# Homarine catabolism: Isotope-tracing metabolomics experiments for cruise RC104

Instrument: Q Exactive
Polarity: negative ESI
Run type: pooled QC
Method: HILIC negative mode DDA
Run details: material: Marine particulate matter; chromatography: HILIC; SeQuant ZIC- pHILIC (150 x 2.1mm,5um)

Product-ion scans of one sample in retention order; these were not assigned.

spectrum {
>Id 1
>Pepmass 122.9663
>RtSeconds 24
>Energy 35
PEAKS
50.0337 = 88
50.9651 = 82
52.9594 = 96
56.9945 = 789
58.0286 = 213
59.9840 = 240
60.9918 = 108
64.0181 = 153
81.0446 = 1000
82.0285 = 290
82.9529 = 264
90.9204 = 97
}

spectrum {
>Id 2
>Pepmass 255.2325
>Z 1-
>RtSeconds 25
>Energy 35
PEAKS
255.2329 = 1000
}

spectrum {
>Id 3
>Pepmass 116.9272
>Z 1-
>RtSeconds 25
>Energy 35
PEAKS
73.0282 = 12
90.0085 = 10
99.9246 = 191
116.9274 = 1000
}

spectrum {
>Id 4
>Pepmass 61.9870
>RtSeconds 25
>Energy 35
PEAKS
61.9871 = 1000
61.9951 = 172
}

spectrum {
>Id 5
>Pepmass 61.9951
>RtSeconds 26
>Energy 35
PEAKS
61.9871 = 1000
61.9951 = 167
}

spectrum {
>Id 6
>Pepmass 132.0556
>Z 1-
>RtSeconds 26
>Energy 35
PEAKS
65.0133 = 121
67.0290 = 751
67.9981 = 76
74.9787 = 88
77.0135 = 136
81.0447 = 233
91.0289 = 1000
93.0000 = 101
101.8980 = 82
105.0447 = 371
111.1005 = 94
127.0778 = 80
132.0556 = 944
}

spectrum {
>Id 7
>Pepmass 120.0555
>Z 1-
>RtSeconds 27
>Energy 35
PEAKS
65.0132 = 31
65.9972 = 48
71.9878 = 26
79.0289 = 39
120.0555 = 1000
}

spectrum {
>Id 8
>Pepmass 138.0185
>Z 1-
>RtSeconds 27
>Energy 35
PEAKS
53.8921 = 39
80.9441 = 44
96.0554 = 141
108.0204 = 348
115.9196 = 67
138.0186 = 1000
}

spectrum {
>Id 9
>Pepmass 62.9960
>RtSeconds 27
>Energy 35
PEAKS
60.9919 = 6
62.9961 = 1000
}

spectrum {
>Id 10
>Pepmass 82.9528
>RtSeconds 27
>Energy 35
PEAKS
66.9580 = 54
82.9529 = 1000
}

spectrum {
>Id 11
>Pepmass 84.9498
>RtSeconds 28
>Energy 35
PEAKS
68.9550 = 48
84.9499 = 1000
}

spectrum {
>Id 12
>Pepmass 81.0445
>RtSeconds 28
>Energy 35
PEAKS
64.0180 = 52
65.0133 = 180
81.0446 = 1000
}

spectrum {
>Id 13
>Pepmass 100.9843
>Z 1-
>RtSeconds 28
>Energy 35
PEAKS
56.9945 = 1000
60.9918 = 420
71.9420 = 77
74.9925 = 174
84.9500 = 123
95.8988 = 79
}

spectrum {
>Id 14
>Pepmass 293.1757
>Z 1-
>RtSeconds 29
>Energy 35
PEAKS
61.9871 = 99
71.0126 = 79
79.9560 = 25
96.9588 = 35
146.9648 = 46
177.0912 = 21
192.1150 = 59
220.1464 = 469
221.1542 = 1000
223.1057 = 27
236.1051 = 816
293.1774 = 303
}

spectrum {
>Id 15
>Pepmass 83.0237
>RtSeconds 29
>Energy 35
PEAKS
66.9580 = 743
83.0238 = 1000
}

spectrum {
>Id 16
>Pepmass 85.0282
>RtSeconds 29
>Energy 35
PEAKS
68.9550 = 1000
85.0282 = 236
}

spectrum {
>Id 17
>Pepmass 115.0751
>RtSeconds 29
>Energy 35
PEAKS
68.9469 = 37
71.0126 = 107
71.0490 = 51
73.0395 = 111
97.9301 = 161
115.0753 = 1000
}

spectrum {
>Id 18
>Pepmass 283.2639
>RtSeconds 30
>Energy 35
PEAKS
283.2640 = 1000
}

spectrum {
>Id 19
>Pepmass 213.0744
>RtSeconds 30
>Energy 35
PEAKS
63.9612 = 100
64.9690 = 207
65.9684 = 17
66.9649 = 7
92.0493 = 30
93.0527 = 34
134.0270 = 5
136.0427 = 27
137.0462 = 16
141.0005 = 37
142.0042 = 41
146.0964 = 11
147.0998 = 71
148.1122 = 15
149.1155 = 111
156.0116 = 18
157.0151 = 22
213.0779 = 1000
}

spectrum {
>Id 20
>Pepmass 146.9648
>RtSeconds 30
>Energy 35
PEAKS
61.9871 = 1000
105.0447 = 29
}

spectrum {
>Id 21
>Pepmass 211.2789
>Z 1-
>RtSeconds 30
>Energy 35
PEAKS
63.9612 = 521
64.9690 = 1000
79.9561 = 22
91.9799 = 21
92.0493 = 286
93.0333 = 39
134.0270 = 32
136.0427 = 206
141.0005 = 361
146.0965 = 349
148.1121 = 540
156.0115 = 166
}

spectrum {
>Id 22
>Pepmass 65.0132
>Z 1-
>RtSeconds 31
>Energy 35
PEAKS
64.0054 = 24
64.0071 = 6
64.9690 = 15
64.9886 = 7
65.0133 = 1000
}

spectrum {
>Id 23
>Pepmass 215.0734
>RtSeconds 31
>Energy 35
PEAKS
64.9691 = 7
65.9570 = 101
66.9648 = 201
92.0492 = 18
93.0526 = 36
136.0232 = 6
138.0383 = 22
139.0419 = 14
142.9965 = 37
143.9997 = 49
144.0080 = 33
147.0998 = 73
149.1154 = 121
158.0072 = 15
159.0106 = 22
171.0190 = 5
215.0735 = 1000
}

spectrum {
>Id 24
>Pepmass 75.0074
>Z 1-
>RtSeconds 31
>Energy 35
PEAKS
53.8050 = 32
55.6685 = 32
56.3901 = 28
59.7726 = 27
59.9660 = 153
60.9931 = 31
68.9021 = 36
75.0075 = 1000
}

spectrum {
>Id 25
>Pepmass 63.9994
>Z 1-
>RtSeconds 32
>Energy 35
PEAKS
63.9612 = 16
63.9914 = 1000
63.9994 = 163
}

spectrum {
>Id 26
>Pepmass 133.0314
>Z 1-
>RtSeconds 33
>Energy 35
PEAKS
54.9056 = 87
65.0132 = 407
69.0831 = 96
74.9894 = 202
82.0395 = 144
91.0289 = 278
92.0322 = 116
93.0001 = 1000
106.0398 = 501
133.0317 = 819
}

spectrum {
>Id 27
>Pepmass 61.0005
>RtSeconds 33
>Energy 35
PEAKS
60.9919 = 1000
}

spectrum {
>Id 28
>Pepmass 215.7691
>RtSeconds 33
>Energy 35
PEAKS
65.9570 = 161
66.9648 = 417
68.9641 = 243
68.9691 = 212
78.9197 = 120
92.0493 = 150
144.0003 = 150
144.0019 = 173
144.0081 = 1000
146.0968 = 138
148.1119 = 167
150.1187 = 143
}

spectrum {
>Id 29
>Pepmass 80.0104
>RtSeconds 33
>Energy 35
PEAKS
54.0470 = 443
61.9693 = 1000
}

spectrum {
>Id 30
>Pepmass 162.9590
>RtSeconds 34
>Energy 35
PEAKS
56.9945 = 1000
61.9871 = 57
82.0398 = 60
118.9913 = 20
120.0555 = 21
121.0507 = 204
122.9664 = 463
136.0505 = 44
140.9771 = 344
162.9593 = 115
}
